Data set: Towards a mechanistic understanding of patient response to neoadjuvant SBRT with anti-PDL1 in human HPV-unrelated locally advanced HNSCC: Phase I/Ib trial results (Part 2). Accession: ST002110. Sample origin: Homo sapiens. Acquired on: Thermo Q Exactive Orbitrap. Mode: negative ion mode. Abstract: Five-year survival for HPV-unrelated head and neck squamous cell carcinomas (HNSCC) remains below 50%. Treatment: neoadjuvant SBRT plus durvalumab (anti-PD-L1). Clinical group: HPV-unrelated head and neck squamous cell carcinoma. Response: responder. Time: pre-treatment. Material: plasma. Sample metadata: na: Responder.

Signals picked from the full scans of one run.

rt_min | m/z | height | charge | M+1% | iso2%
0.83 | 268.925 | 1.7e4 | - | - | -
0.83 | 378.865 | 1.6e4 | - | - | -
0.83 | 264.952 | 1.6e4 | - | - | -
0.83 | 334.896 | 1.5e4 | - | - | -
0.83 | 236.861 | 1.5e4 | - | - | -
0.83 | 280.843 | 1.5e4 | - | - | -
0.83 | 202.912 | 1.5e4 | - | - | -
0.83 | 432.815 | 1.5e4 | - | - | -
0.83 | 326.909 | 1.5e4 | - | - | -
0.83 | 384.810 | 1.4e4 | - | - | -
0.83 | 192.926 | 1.4e4 | - | - | -
0.83 | 222.915 | 1.4e4 | - | - | -
0.83 | 156.907 | 1.4e4 | - | - | -
0.83 | 200.889 | 1.4e4 | - | - | -
0.83 | 208.926 | 1.3e4 | - | - | -
0.83 | 182.909 | 1.3e4 | - | - | -
0.83 | 409.975 | 1.2e4 | - | - | -
0.83 | 238.884 | 1.2e4 | - | - | -
0.83 | 156.924 | 1.2e4 | - | - | -
0.83 | 200.923 | 1.1e4 | - | - | -
0.83 | 156.964 | 1.1e4 | - | - | -
0.83 | 284.898 | 1.1e4 | - | - | -
0.83 | 214.871 | 1.1e4 | - | - | -
0.83 | 256.856 | 1.1e4 | - | - | -
0.83 | 108.901 | 1.1e4 | - | - | -
0.83 | 123.979 | 1.0e4 | - | - | -
0.83 | 159.014 | 1.0e4 | - | - | -
0.83 | 184.949 | 1.0e4 | - | - | -
0.83 | 288.895 | 1.0e4 | - | - | -
0.83 | 236.892 | 1.0e4 | - | - | -
0.83 | 130.974 | 9.9e3 | - | - | -
0.83 | 138.998 | 9.7e3 | - | - | -
0.83 | 236.918 | 8.9e3 | - | - | -
0.83 | 222.871 | 8.9e3 | - | - | -
0.83 | 310.935 | 8.0e3 | - | - | -
0.83 | 96.921 | 7.9e3 | - | - | -
0.84 | 168.972 | 2.2e4 | - | - | -
0.84 | 182.988 | 2.1e4 | - | - | -
0.84 | 143.914 | 2.0e4 | - | - | -
0.84 | 385.956 | 2.0e4 | - | - | -
0.84 | 213.001 | 1.4e4 | - | - | -
0.84 | 133.013 | 1.0e4 | - | - | -
0.84 | 276.853 | 1.0e4 | - | - | -
0.84 | 102.961 | 8.1e3 | - | - | -
0.85 | 369.982 | 5.3e4 | - | - | -
0.85 | 99.990 | 4.0e4 | - | - | -
0.85 | 80.000 | 3.9e4 | - | - | -
0.85 | 82.016 | 1.2e4 | - | - | -
0.85 | 176.043 | 9.8e3 | - | - | -
0.85 | 399.961 | 9.2e3 | - | - | -
0.85 | 198.904 | 8.3e3 | - | - | -
0.86 | 253.809 | 1.1e5 | - | - | -
0.86 | 91.029 | 1.1e5 | - | - | -
0.86 | 148.043 | 5.5e4 | - | - | -
0.86 | 132.922 | 2.7e4 | - | - | -
0.86 | 383.987 | 2.5e4 | - | - | -
0.86 | 104.034 | 2.0e4 | - | - | -
0.86 | 188.905 | 1.7e4 | - | - | -
0.86 | 216.928 | 1.5e4 | - | - | -
0.86 | 349.005 | 1.4e4 | - | - | -
0.86 | 105.018 | 1.4e4 | - | - | -
0.86 | 136.961 | 1.3e4 | - | - | -
0.86 | 83.000 | 1.2e4 | - | - | -
0.86 | 384.959 | 1.2e4 | - | - | -
0.86 | 260.849 | 9.2e3 | - | - | -
0.87 | 115.039 | 1.6e5 | - | - | -
0.87 | 135.030 | 1.2e5 | - | - | -
0.87 | 116.958 | 7.5e4 | - | - | -
0.87 | 202.048 | 7.2e4 | - | - | -
0.87 | 248.054 | 6.8e4 | - | - | -
0.87 | 218.022 | 2.9e4 | - | - | -
0.87 | 264.028 | 2.2e4 | - | - | -
0.87 | 238.025 | 2.0e4 | - | - | -
0.87 | 90.934 | 2.0e4 | - | - | -
0.87 | 105.959 | 1.7e4 | - | - | -
0.87 | 262.070 | 1.6e4 | - | - | -
0.87 | 270.036 | 1.5e4 | - | - | -
0.87 | 72.968 | 1.4e4 | - | - | -
0.87 | 353.995 | 8.2e3 | - | - | -
0.87 | 161.099 | 6.9e3 | - | - | -
0.87 | 92.931 | 6.7e3 | - | - | -
0.87 | 170.079 | 8.2e4 | - | - | -
0.87 | 214.048 | 5.7e4 | - | - | -
0.87 | 243.062 | 4.1e4 | - | - | -
0.87 | 238.067 | 3.7e4 | - | - | -
0.87 | 188.045 | 2.6e4 | - | - | -
0.87 | 151.025 | 2.0e4 | - | - | -
0.87 | 320.013 | 6.7e3 | - | - | -
0.88 | 212.090 | 3.4e4 | - | - | -
0.88 | 214.069 | 2.2e4 | - | - | -
0.88 | 253.093 | 1.9e4 | - | - | -
0.88 | 267.109 | 1.5e4 | - | - | -
0.88 | 207.087 | 1.5e4 | - | - | -
0.88 | 138.909 | 1.0e4 | - | - | -
0.88 | 266.062 | 8.9e3 | - | - | -
0.90 | 131.035 | 7.9e3 | - | - | -
0.90 | 172.928 | 6.4e3 | - | - | -
0.91 | 370.980 | 6.1e3 | - | - | -
0.92 | 184.967 | 7.4e3 | - | - | -
0.92 | 131.035 | 1.1e4 | - | - | -
